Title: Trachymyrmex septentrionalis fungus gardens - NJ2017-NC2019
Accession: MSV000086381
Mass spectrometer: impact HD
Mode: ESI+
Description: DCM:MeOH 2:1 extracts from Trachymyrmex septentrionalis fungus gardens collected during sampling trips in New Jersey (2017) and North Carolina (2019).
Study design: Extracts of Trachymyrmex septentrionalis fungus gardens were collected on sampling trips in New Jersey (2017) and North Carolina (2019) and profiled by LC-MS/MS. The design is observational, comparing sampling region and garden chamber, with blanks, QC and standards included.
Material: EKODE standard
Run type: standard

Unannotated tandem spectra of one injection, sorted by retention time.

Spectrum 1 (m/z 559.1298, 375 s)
mz = 559.131 557.394 358.062 357.054 356.064 355.064 301.046 300.051 299.053 287.001 284.997 268.976 227.022 225.040 224.043 223.047 209.010 89.024
rel. int. = 999 20 21 81 29 22 38 34 24 43 30 15 32 62 38 50 16 18

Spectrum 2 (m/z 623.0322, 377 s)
mz = 623.031 559.018 558.015 541.005 540.004 478.984 477.986 475.990 457.980 455.982 415.967 413.970 395.958 393.963 353.946 351.950 331.943 289.929
rel. int. = 999 36 275 94 825 41 327 204 44 145 114 119 39 200 40 80 97 59

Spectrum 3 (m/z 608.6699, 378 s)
mz = 608.671 606.893 606.652 606.389 593.152 591.669 590.655 573.408 357.387 356.379 353.389 352.383 324.348 309.265 297.323 296.319 283.247
rel. int. = 999 66 23 72 12 28 65 27 12 17 37 137 14 11 28 171 11

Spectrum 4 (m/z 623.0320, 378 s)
mz = 623.032 558.015 541.007 540.004 477.985 475.989 457.978 455.983 415.965 413.970 393.963 353.946 351.950 333.937 331.944 290.913 289.929 269.922
rel. int. = 999 279 91 812 330 203 50 167 141 125 174 41 73 36 95 37 66 40

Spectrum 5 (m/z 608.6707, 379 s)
mz = 608.671 606.897 606.660 606.400 591.669 590.662 573.409 357.382 356.381 354.392 353.389 352.384 300.314 297.320 296.319 282.302
rel. int. = 999 28 15 26 28 98 14 14 15 19 46 199 30 60 220 14

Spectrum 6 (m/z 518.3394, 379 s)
mz = 518.339 516.390 516.348 515.386 485.361 333.269 166.067
rel. int. = 999 77 54 84 41 56 53

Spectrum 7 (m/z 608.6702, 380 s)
mz = 608.670 606.696 606.656 605.421 592.665 591.670 590.656 573.410 356.381 353.388 352.384 324.354 300.309 297.321 296.319 282.301
rel. int. = 999 11 19 11 12 26 46 19 23 61 191 10 19 36 216 12

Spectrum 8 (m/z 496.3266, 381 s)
mz = 496.325 493.326 382.289 381.288 366.228 365.220
rel. int. = 999 76 57 172 125 500

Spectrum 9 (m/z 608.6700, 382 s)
mz = 608.670 606.688 606.649 591.662 590.663 437.189 356.380 353.394 352.386 338.367 325.364 324.353 300.317 297.321 296.319 282.302
rel. int. = 999 13 15 44 63 9 25 53 190 20 9 19 31 79 269 12

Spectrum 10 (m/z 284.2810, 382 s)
mz = 284.281 102.059 88.040
rel. int. = 999 85 55

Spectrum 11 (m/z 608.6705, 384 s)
mz = 608.671 606.658 592.673 591.668 590.658 357.375 356.383 353.389 352.385 338.366 324.353 300.312 297.325 296.318
rel. int. = 999 36 15 25 84 13 32 41 213 16 25 34 32 240

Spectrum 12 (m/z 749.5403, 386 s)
mz = 749.542 385.230 184.052
rel. int. = 999 30 22

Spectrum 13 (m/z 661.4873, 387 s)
mz = 661.488 659.301 136.037
rel. int. = 999 25 31

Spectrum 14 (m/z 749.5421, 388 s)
mz = 749.541
rel. int. = 999

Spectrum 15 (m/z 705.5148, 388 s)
mz = 705.513 703.495 363.238
rel. int. = 999 21 24

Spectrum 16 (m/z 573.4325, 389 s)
mz = 573.435 572.029
rel. int. = 999 36

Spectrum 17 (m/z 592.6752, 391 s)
mz = 592.675 310.293
rel. int. = 999 21

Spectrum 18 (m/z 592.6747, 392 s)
mz = 592.676 355.059 310.295 299.046 284.998
rel. int. = 999 35 27 23 19

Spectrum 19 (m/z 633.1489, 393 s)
mz = 633.151 618.691 361.014 358.060 357.056 356.062 352.386 324.349 301.046 300.047 299.048 286.993 285.998 284.996 268.981 225.036 224.044 223.045
rel. int. = 999 27 32 46 91 52 41 60 52 25 52 42 25 37 28 48 35 51

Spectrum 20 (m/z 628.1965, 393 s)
mz = 429.079 371.092 359.020 357.062 356.060 355.060 300.050 299.049 286.996 285.996 284.995 281.038 266.984 225.026 224.048 223.046 167.031 73.008
rel. int. = 95 198 153 192 295 999 136 404 83 82 362 89 97 176 125 463 93 90

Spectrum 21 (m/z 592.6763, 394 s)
mz = 592.675 418.988 357.053 356.059 355.063 344.970 310.297 300.048 299.047 284.994 281.038 240.078 239.077 221.066 210.128 149.018 147.041 73.007
rel. int. = 999 54 30 27 105 28 23 27 28 77 25 25 75 29 32 26 21 23

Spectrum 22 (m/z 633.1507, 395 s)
mz = 633.150 361.017 360.020 358.059 357.058 356.060 355.059 324.351 301.048 300.049 299.050 286.994 285.997 284.997 227.022 225.041 224.046 223.045
rel. int. = 999 26 26 27 122 45 64 23 55 35 42 33 22 32 18 43 22 64

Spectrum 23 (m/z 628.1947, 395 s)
mz = 371.092 360.020 359.019 357.059 356.061 355.060 341.007 301.047 300.050 299.049 285.996 284.996 281.037 266.985 225.025 224.045 223.045 73.009
rel. int. = 148 85 168 182 320 999 75 83 119 457 93 346 113 104 239 118 518 80

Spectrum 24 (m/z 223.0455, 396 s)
mz = 210.989 209.992 208.992 207.012 190.979 169.005 73.010
rel. int. = 212 182 999 722 546 105 126

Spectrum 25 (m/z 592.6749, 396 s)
mz = 592.674 418.990 400.973 356.062 355.058 312.316 300.047 299.046 285.997 284.995 267.985 266.984 239.078 221.064 210.129 167.032 149.019 73.010
rel. int. = 999 16 14 36 102 12 27 43 22 97 13 25 16 21 17 27 23 25

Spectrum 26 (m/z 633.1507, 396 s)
mz = 633.150 373.090 361.016 358.055 357.060 356.060 355.060 352.386 324.351 301.048 300.049 299.049 286.995 285.997 284.995 225.040 224.046 223.045
rel. int. = 999 28 31 35 162 66 59 40 31 71 35 60 44 32 37 46 32 77

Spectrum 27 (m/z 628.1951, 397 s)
mz = 372.093 371.092 359.018 357.059 356.061 355.059 301.047 300.050 299.048 297.070 285.997 284.996 281.038 266.984 225.027 224.046 223.045 167.031
rel. int. = 70 173 259 217 361 999 74 121 500 73 137 406 124 88 218 97 461 77

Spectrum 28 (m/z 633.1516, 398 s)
mz = 633.151 631.460 618.693 359.021 358.058 357.060 356.385 356.058 355.062 352.385 324.352 300.047 299.052 225.023 223.045 184.867 73.008
rel. int. = 999 64 102 51 62 158 72 55 99 183 298 65 84 69 82 52 82

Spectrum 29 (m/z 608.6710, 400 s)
mz = 608.670 606.662 592.667 591.663 590.660 356.378 354.389 353.387 352.385 339.373 338.368 325.359 324.351 301.318 300.312 297.321 296.319 283.305
rel. int. = 999 33 12 46 60 27 9 60 219 6 13 6 10 7 13 49 189 5

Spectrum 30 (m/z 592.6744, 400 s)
mz = 592.676 284.317 95.051
rel. int. = 999 14 12

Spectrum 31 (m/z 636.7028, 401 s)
mz = 636.703 635.145 634.149 619.697 618.686 437.188 380.418 353.385 352.385 325.356 324.350 310.336
rel. int. = 999 83 57 24 68 21 35 30 214 43 94 20

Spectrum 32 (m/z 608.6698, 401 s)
mz = 608.671 606.655 592.656 591.668 590.659 356.385 354.392 353.387 352.383 338.370 325.351 324.347 301.314 300.312 298.320 297.322 296.317 282.304
rel. int. = 999 22 6 37 72 25 9 59 204 11 7 8 6 29 8 52 214 9

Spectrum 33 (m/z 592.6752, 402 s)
mz = 592.675 590.652 355.057 340.348 310.292
rel. int. = 999 13 10 12 11

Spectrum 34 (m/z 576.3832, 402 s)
mz = 576.382 573.432 324.353 296.318 197.056 177.067 153.028 144.050 133.057 89.024
rel. int. = 999 24 16 17 16 16 17 31 14 31

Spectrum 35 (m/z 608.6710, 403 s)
mz = 608.670 606.682 606.654 592.667 591.666 590.661 357.384 356.380 353.388 352.384 338.363 324.352 301.318 300.315 298.324 297.322 296.318 282.302
rel. int. = 999 25 24 10 32 73 10 23 63 231 10 15 9 29 11 64 247 11

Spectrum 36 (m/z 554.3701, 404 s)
mz = 554.368 552.606 551.628 551.368 413.257 355.057 299.051 283.252 193.065 144.051 133.058
rel. int. = 999 62 111 22 62 32 18 19 18 17 56

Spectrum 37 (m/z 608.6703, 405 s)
mz = 608.669 606.658 591.662 590.658 357.382 356.380 355.060 354.393 353.389 352.385 338.368 324.346 301.312 300.312 297.321 296.318 283.303 282.300
rel. int. = 999 22 44 58 8 16 7 11 46 177 9 6 6 20 40 165 6 9

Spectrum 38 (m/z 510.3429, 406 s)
mz = 510.343 507.378 507.324 507.274 337.154 283.249 256.247 235.118 133.058 102.034
rel. int. = 999 17 32 19 19 144 172 19 24 19

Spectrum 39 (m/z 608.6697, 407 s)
mz = 608.670 606.654 592.671 591.663 590.660 437.195 413.264 356.375 353.387 352.384 339.379 338.367 324.348 301.318 300.314 297.323 296.319 282.303
rel. int. = 999 24 7 28 68 8 6 18 70 192 6 10 6 9 17 55 205 8

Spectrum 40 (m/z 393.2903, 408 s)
mz = 393.295 184.867 168.004 150.000 148.997 120.998 95.050
rel. int. = 39 41 35 169 999 36 51

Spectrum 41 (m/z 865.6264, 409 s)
mz = 865.628 163.083
rel. int. = 999 15

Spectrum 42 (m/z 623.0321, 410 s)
mz = 623.032 620.706 558.014 541.007 540.004 477.985 475.990 457.978 455.981 415.965 413.970 393.962 373.957 353.945 351.951 331.943 289.930 269.921
rel. int. = 999 91 276 91 798 325 174 49 159 106 121 167 37 39 64 85 58 34

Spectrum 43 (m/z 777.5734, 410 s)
mz = 777.573 242.828 82.908
rel. int. = 999 6 5

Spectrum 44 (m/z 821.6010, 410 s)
mz = 821.600 361.309 184.868
rel. int. = 999 12 10

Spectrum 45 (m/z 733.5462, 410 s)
mz = 733.546 731.526
rel. int. = 999 5

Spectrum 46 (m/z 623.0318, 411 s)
mz = 623.032 620.708 558.015 541.007 540.004 478.983 477.985 475.988 457.978 455.982 415.965 413.970 393.964 353.946 351.951 331.943 289.929 269.922
rel. int. = 999 84 282 103 849 39 323 173 55 152 99 128 177 37 66 108 60 43

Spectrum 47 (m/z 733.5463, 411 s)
mz = 733.545 732.745
rel. int. = 999 8

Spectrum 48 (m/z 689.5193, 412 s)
mz = 689.519 686.443 356.052
rel. int. = 999 12 5

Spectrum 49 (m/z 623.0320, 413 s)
mz = 623.032 620.707 559.017 558.014 541.006 540.004 477.985 475.989 457.978 455.981 415.966 413.970 393.964 353.947 351.949 331.943 289.930
rel. int. = 999 81 43 282 96 857 340 176 49 158 112 123 179 40 65 102 61

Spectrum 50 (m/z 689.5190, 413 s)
mz = 689.519 687.497 686.442 373.085 361.019 360.020 359.020 357.057 356.058 355.063 342.003 341.007 300.053 285.999 282.037 225.025 223.046 167.032
rel. int. = 999 6 10 9 9 8 9 10 17 15 6 7 6 8 6 9 18 6

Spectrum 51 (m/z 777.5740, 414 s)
mz = 777.574 773.776 139.049
rel. int. = 999 23 22

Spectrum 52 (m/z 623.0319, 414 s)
mz = 623.032 620.708 558.016 541.008 540.004 477.986 475.990 457.977 455.981 415.967 413.970 393.963 373.956 353.947 351.952 331.944 289.930 125.962
rel. int. = 999 98 289 109 887 361 204 57 195 141 128 218 48 46 75 113 62 47

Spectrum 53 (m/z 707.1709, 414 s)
mz = 707.170 431.076 373.089 361.018 360.018 359.020 358.058 357.060 356.061 355.060 301.048 300.048 299.048 286.994 284.994 225.042 224.045 223.045
rel. int. = 999 19 32 33 25 33 33 78 57 55 44 29 41 30 36 31 18 45

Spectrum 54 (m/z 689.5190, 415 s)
mz = 689.519 686.446 431.083 430.084 361.016 360.020 359.020 357.059 356.059 355.060 300.051 299.048 284.994 266.984 223.046 167.030 163.088 149.018
rel. int. = 999 9 8 10 27 27 29 28 26 37 8 20 19 8 23 13 9 7

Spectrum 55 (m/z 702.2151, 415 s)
mz = 430.084 429.083 372.092 371.093 360.022 359.019 357.058 356.061 355.061 341.008 300.051 299.049 297.069 284.995 281.038 225.025 223.045 167.031
rel. int. = 133 242 95 310 157 402 243 403 999 131 151 548 129 309 118 196 505 148

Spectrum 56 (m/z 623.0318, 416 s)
mz = 623.031 620.706 558.015 541.007 540.004 477.985 475.989 457.978 455.982 415.966 413.970 393.963 353.947 351.950 331.943 290.914 289.930 287.933
rel. int. = 999 85 290 87 864 317 204 55 168 117 123 193 40 68 113 40 62 40

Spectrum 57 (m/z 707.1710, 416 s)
mz = 707.170 431.083 373.091 361.018 360.020 359.020 358.059 357.059 356.060 355.060 301.048 300.050 299.048 286.995 285.996 284.996 225.029 223.044
rel. int. = 999 30 23 44 32 33 25 99 53 66 26 29 44 19 18 36 23 48

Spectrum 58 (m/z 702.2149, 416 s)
mz = 429.084 372.091 371.092 360.020 359.020 357.058 356.060 355.060 341.008 300.049 299.049 297.071 284.995 281.037 266.984 225.025 223.045 149.018
rel. int. = 250 96 238 185 512 218 346 999 105 156 504 112 278 120 99 189 390 94

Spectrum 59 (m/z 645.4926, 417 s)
mz = 645.492 643.469 80.912
rel. int. = 999 32 16

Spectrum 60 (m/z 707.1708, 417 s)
mz = 707.171 431.082 373.092 361.015 360.021 359.021 358.060 357.058 356.061 355.059 301.045 300.049 299.052 286.992 285.998 284.997 225.031 223.045
rel. int. = 999 32 29 44 24 46 39 116 62 81 39 44 77 23 29 34 28 47

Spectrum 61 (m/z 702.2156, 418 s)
mz = 430.084 429.081 371.091 361.018 360.019 359.019 357.058 356.061 355.060 341.009 300.048 299.048 297.067 284.996 281.037 225.024 224.046 223.045
rel. int. = 92 199 197 87 127 423 145 305 999 75 111 370 96 262 119 158 116 364

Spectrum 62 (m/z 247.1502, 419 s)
mz = 189.088 165.088 149.062 148.059 125.061 124.057 107.028 83.024
rel. int. = 29 95 26 204 92 999 154 79

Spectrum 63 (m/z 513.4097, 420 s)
mz = 513.412 511.399 284.256 283.249 256.248 184.867
rel. int. = 999 86 39 202 192 35

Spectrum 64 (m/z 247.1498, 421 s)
mz = 165.089 148.059 125.061 124.057 107.030 83.024
rel. int. = 59 186 61 999 128 46

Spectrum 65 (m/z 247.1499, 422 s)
mz = 189.093 165.092 148.060 125.059 124.058 107.029 80.911
rel. int. = 26 92 261 57 999 117 32

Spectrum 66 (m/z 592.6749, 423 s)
mz = 592.675 590.466 589.392 312.313 310.294 284.317
rel. int. = 999 10 11 14 10 8

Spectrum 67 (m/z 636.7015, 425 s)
mz = 636.702 635.153 634.149 633.431 619.699 618.693 356.380 354.383 353.383 352.385 338.366 329.351 328.333 325.355 324.349 296.313
rel. int. = 999 28 17 12 17 63 21 10 45 181 18 17 20 34 130 13

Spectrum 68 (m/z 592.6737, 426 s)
mz = 592.675 312.319 310.307 296.327 184.868
rel. int. = 999 11 8 7 8

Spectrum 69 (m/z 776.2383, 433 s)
mz = 445.116 429.081 373.084 372.092 371.091 360.022 359.019 357.058 356.061 355.059 301.047 300.050 299.049 284.994 281.036 225.026 224.046 223.045
rel. int. = 82 185 79 128 317 139 452 186 327 999 89 155 414 275 114 106 87 247

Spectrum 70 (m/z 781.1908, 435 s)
mz = 781.190 431.086 373.088 372.094 371.091 361.017 360.022 359.020 358.059 357.060 356.060 355.060 301.048 300.052 299.051 285.998 284.994 223.045
rel. int. = 999 56 60 56 45 67 56 68 46 170 143 216 51 67 104 40 75 97

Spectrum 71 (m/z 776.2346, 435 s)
mz = 445.115 429.083 372.095 371.092 360.020 359.019 357.057 356.061 355.061 341.010 300.050 299.048 297.069 284.997 281.037 225.026 223.045 167.031
rel. int. = 121 210 111 335 123 385 183 318 999 109 110 472 104 227 124 103 291 114

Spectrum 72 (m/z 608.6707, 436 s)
mz = 608.670 606.653 591.664 590.655 357.383 356.382 354.388 353.386 352.384 338.364 324.348 300.314 297.322 296.319 282.298
rel. int. = 999 52 30 59 5 18 5 62 218 10 10 30 49 219 9

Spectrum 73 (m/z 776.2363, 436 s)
mz = 430.083 429.081 372.092 371.092 361.018 360.019 359.019 357.059 356.060 355.060 341.007 300.051 299.049 297.067 284.997 281.037 225.024 223.045
rel. int. = 116 239 104 312 94 114 382 230 378 999 105 111 472 82 216 133 106 273

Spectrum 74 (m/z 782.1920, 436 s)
mz = 782.191 431.078 373.091 371.092 362.020 361.019 360.021 359.056 359.018 358.059 357.060 356.061 355.061 301.048 300.050 299.048 284.998 223.045
rel. int. = 999 27 33 25 23 36 29 27 26 50 103 83 64 46 33 48 27 29
